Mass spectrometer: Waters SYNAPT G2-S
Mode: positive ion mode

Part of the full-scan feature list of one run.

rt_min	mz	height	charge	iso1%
12.08	818.590	9.8e2	1	44
12.08	842.581	9.2e2	1	31
12.08	838.635	8.7e2	1	85
12.08	785.592	6.7e2	-	-
12.08	261.107	6.5e2	-	-
12.08	773.502	6.3e2	-	-
12.08	738.490	5.2e2	-	-
12.08	192.137	4.2e2	-	-
12.08	821.533	3.9e2	-	-
12.08	811.518	3.5e2	-	-
12.08	520.355	3.5e2	-	-
12.08	128.144	2.9e2	-	-
12.14	185.115	6.4e2	-	-
12.14	840.541	5.2e2	-	-
12.14	177.113	3.8e2	-	-
12.14	365.136	3.6e2	-	-
12.14	114.091	3.2e2	-	-
12.14	151.086	2.2e2	-	-
12.22	839.630	1.1e3	-	-
12.22	834.572	8.2e2	-	-
12.22	111.093	6.1e2	-	-
12.22	784.492	4.7e2	-	-
12.22	230.145	4.2e2	-	-
12.22	790.568	4.1e2	-	-
12.22	838.525	3.3e2	-	-
12.22	748.482	3.1e2	-	-
12.22	354.281	2.3e2	-	-
12.22	785.481	2.2e2	-	-
12.28	755.534	1.3e3	-	-
12.28	789.621	1.2e3	-	-
12.28	831.581	9.8e2	-	-
12.28	816.520	5.7e2	-	-
12.28	789.524	4.3e2	-	-
12.28	245.100	4.2e2	-	-
12.28	797.557	3.7e2	-	-
12.28	823.604	3.5e2	-	-
12.28	763.493	3.4e2	-	-
12.28	139.097	3.3e2	-	-
12.28	846.576	3.0e2	-	-
12.28	331.206	2.9e2	-	-
12.28	843.574	2.7e2	-	-
12.28	731.520	2.7e2	-	-
12.28	135.092	2.3e2	-	-
12.28	399.248	2.2e2	-	-
12.35	798.548	1.6e3	-	-
12.35	165.137	4.0e2	-	-
12.35	663.460	3.7e2	-	-
12.35	785.541	2.4e2	-	-
12.41	746.596	9.5e2	-	-
12.41	271.151	4.0e2	-	-
12.41	797.531	3.9e2	-	-
12.41	301.159	3.8e2	-	-
12.41	780.491	3.8e2	-	-
12.41	796.594	3.3e2	-	-
12.41	842.548	1.9e2	-	-
12.49	787.594	2.3e3	-	-
12.49	806.514	2.1e3	-	-
12.49	818.577	1.2e3	-	-
12.49	828.485	1.0e3	-	-
12.49	744.460	7.7e2	-	-
12.49	144.080	6.5e2	-	-
12.49	744.577	3.0e2	-	-
12.49	603.528	2.9e2	-	-
12.49	377.117	2.8e2	-	-
12.49	282.219	2.8e2	-	-
12.55	795.570	1.0e3	-	-
12.55	125.107	9.1e2	-	-
12.55	827.571	8.4e2	-	-
12.55	743.457	7.2e2	-	-
12.55	632.631	5.0e2	-	-
12.55	774.592	4.3e2	-	-
12.55	226.158	3.6e2	-	-
12.55	792.478	3.6e2	-	-
12.55	840.646	3.5e2	-	-
12.55	161.107	3.4e2	-	-
12.55	771.545	3.3e2	-	-
12.55	178.134	3.1e2	-	-
12.55	798.600	2.7e2	-	-
12.55	243.119	2.7e2	-	-
12.55	701.448	2.6e2	-	-
12.55	153.102	2.0e2	-	-
12.55	203.129	1.7e2	-	-
12.61	799.554	1.4e3	-	-
12.61	821.513	1.0e3	-	-
12.61	825.570	8.7e2	-	-
12.61	720.587	5.7e2	-	-
12.61	759.431	4.1e2	-	-
12.61	793.054	3.1e2	-	-
12.61	163.124	2.7e2	-	-
12.69	796.519	1.7e3	-	-
12.69	629.533	3.9e2	-	-
12.69	597.443	3.7e2	-	-
12.69	767.547	3.7e2	-	-
12.69	841.646	3.5e2	-	-
12.74	822.524	1.1e3	1	50
12.74	807.059	4.5e2	-	-
12.74	840.674	3.7e2	-	-
12.74	653.542	2.5e2	-	-
12.82	759.557	1.7e3	-	-
12.82	835.589	1.7e3	1	34
12.82	786.465	3.2e2	-	-
12.88	818.611	9.6e2	-	-
12.88	840.688	7.4e2	1	73
12.88	326.377	5.6e2	-	-
12.88	848.570	5.2e2	-	-
12.88	817.591	5.1e2	-	-
12.88	524.454	4.9e2	-	-
12.88	213.163	3.9e2	-	-
12.88	806.651	2.5e2	-	-
12.88	120.102	2.1e2	-	-
12.96	829.048	1.6e3	-	-
12.96	817.605	1.0e3	-	-
12.96	827.579	6.8e2	-	-
12.96	841.547	6.2e2	-	-
12.96	796.495	5.9e2	-	-
12.96	732.543	3.9e2	-	-
12.96	773.526	3.9e2	-	-
12.96	812.658	3.9e2	-	-
12.96	149.082	3.4e2	-	-
13.02	791.626	3.5e2	-	-
13.02	767.527	3.0e2	-	-
13.02	808.180	2.7e2	-	-
13.02	831.080	2.6e2	-	-
13.08	739.510	3.3e2	-	-
13.08	738.488	3.3e2	-	-
13.08	747.605	1.9e2	-	-
13.16	667.524	1.3e3	-	-
13.16	137.107	7.0e2	-	-
13.16	138.103	6.0e2	-	-
13.16	151.123	3.7e2	-	-
13.21	683.495	1.4e3	-	-
13.21	841.556	4.8e2	-	-
13.21	189.114	4.1e2	-	-
13.21	331.208	3.8e2	-	-
13.29	217.104	2.0e3	-	-
13.29	215.125	1.4e3	-	-
13.29	122.097	1.3e3	-	-
13.29	213.145	7.0e2	-	-
13.29	311.254	5.2e2	-	-
13.29	136.086	3.8e2	-	-
13.35	173.079	1.9e3	-	-
13.35	806.054	1.9e3	-	-
13.35	577.271	8.6e2	-	-
13.44	774.557	1.5e3	-	-
13.44	735.429	1.5e3	-	-
13.50	832.512	1.7e3	-	-
13.50	803.521	1.6e3	-	-
13.50	781.506	1.5e3	-	-
13.50	743.523	1.3e3	-	-
13.50	763.602	1.3e3	-	-
13.56	109.969	2.6e3	-	-
13.56	116.974	1.5e3	-	-
13.56	133.063	1.2e3	-	-
13.56	100.932	1.1e3	-	-
13.64	536.240	1.5e3	-	-
13.64	355.262	1.3e3	-	-
13.70	215.889	1.9e3	-	-
13.70	197.916	1.8e3	-	-
13.70	200.857	1.7e3	-	-
13.70	243.884	1.5e3	-	-
13.70	273.855	1.4e3	-	-
13.70	197.892	8.1e2	-	-
13.70	225.911	7.8e2	-	-
13.70	225.887	6.6e2	-	-
13.70	229.860	6.4e2	-	-
13.70	160.951	4.9e2	-	-
13.70	260.888	4.3e2	-	-
13.78	291.863	8.8e2	-	-
13.78	244.895	3.6e2	-	-
13.84	217.860	2.3e3	-	-
13.84	258.886	2.0e3	-	-
13.84	173.869	9.9e2	-	-
13.84	136.462	8.4e2	-	-
13.84	185.892	5.5e2	-	-
13.84	370.834	4.0e2	-	-
13.84	221.893	3.9e2	-	-
13.84	102.456	3.0e2	-	-
13.92	408.786	8.8e2	-	-
13.92	453.780	8.6e2	-	-
13.92	412.761	8.2e2	-	-
13.92	219.898	7.3e2	-	-
13.92	149.956	6.0e2	-	-
13.92	151.946	5.5e2	-	-
13.92	363.787	4.4e2	-	-
13.92	132.953	4.4e2	-	-
13.92	186.956	4.4e2	-	-
13.92	180.425	4.1e2	-	-
13.92	232.864	3.9e2	-	-
13.92	104.008	3.8e2	-	-
13.92	247.861	3.3e2	-	-
13.92	205.415	3.1e2	-	-
13.92	362.783	2.2e2	-	-
13.92	439.754	2.1e2	-	-
13.98	218.867	1.7e3	-	-
13.98	192.930	1.1e3	-	-
13.98	242.891	9.2e2	-	-
13.98	110.961	8.9e2	-	-
13.98	194.118	6.2e2	-	-
13.98	309.856	5.7e2	-	-
13.98	235.870	5.1e2	-	-
13.98	187.907	4.7e2	-	-
13.98	248.358	4.5e2	-	-
13.98	229.882	4.4e2	-	-
13.98	127.458	3.6e2	-	-
13.98	262.355	3.5e2	-	-
13.98	219.860	3.5e2	-	-
13.98	403.804	3.0e2	-	-
13.98	201.906	2.9e2	-	-
13.98	111.461	2.6e2	-	-
14.04	234.862	1.9e3	-	-
14.04	303.882	1.4e3	-	-
14.04	135.992	1.4e3	-	-
14.04	210.408	9.2e2	-	-
14.04	240.391	9.0e2	-	-
14.04	453.784	8.3e2	-	-
14.04	168.917	6.4e2	-	-
14.04	171.420	5.7e2	-	-
14.04	169.915	4.8e2	-	-
14.04	223.873	4.5e2	-	-
14.04	264.343	4.2e2	-	-
14.04	187.404	3.7e2	-	-
14.12	172.862	1.3e3	-	-
14.12	295.835	8.6e2	-	-
14.12	239.859	5.3e2	-	-
14.12	278.342	4.6e2	-	-
14.12	409.756	4.2e2	-	-
14.12	220.926	4.1e2	-	-
14.12	278.844	3.3e2	-	-
14.12	252.871	3.1e2	-	-
14.12	215.865	3.0e2	-	-
14.12	209.949	2.6e2	-	-
14.12	197.928	2.2e2	-	-
14.18	237.940	8.8e2	-	-
14.18	192.936	5.3e2	-	-
14.18	131.970	3.7e2	-	-
14.18	308.856	3.2e2	-	-
14.18	369.826	2.9e2	-	-
14.18	378.788	2.5e2	-	-
14.25	308.862	6.4e2	-	-
14.25	199.943	5.7e2	-	-
14.25	287.922	4.5e2	-	-
14.25	239.353	4.3e2	-	-
14.25	409.762	3.8e2	-	-
14.25	271.910	2.6e2	-	-
14.25	223.870	2.5e2	-	-
14.25	209.873	2.4e2	-	-
14.25	214.898	2.4e2	-	-
14.25	231.959	2.3e2	-	-
14.25	365.830	2.1e2	-	-
14.25	132.954	1.7e2	-	-
14.31	193.933	8.4e2	-	-
14.31	408.853	4.9e2	-	-
14.31	259.884	3.8e2	-	-
14.31	276.879	3.2e2	-	-
14.31	107.951	2.5e2	-	-
14.31	521.703	2.3e2	-	-
14.39	464.746	3.7e2	-	-
14.39	404.777	3.1e2	-	-
14.45	243.897	6.1e2	-	-
14.45	263.867	4.6e2	-	-
14.45	375.811	3.1e2	-	-
14.45	355.802	3.0e2	-	-
14.51	367.822	7.2e2	-	-
14.51	241.880	2.8e2	-	-
14.51	369.831	2.2e2	-	-
14.51	158.002	2.0e2	-	-
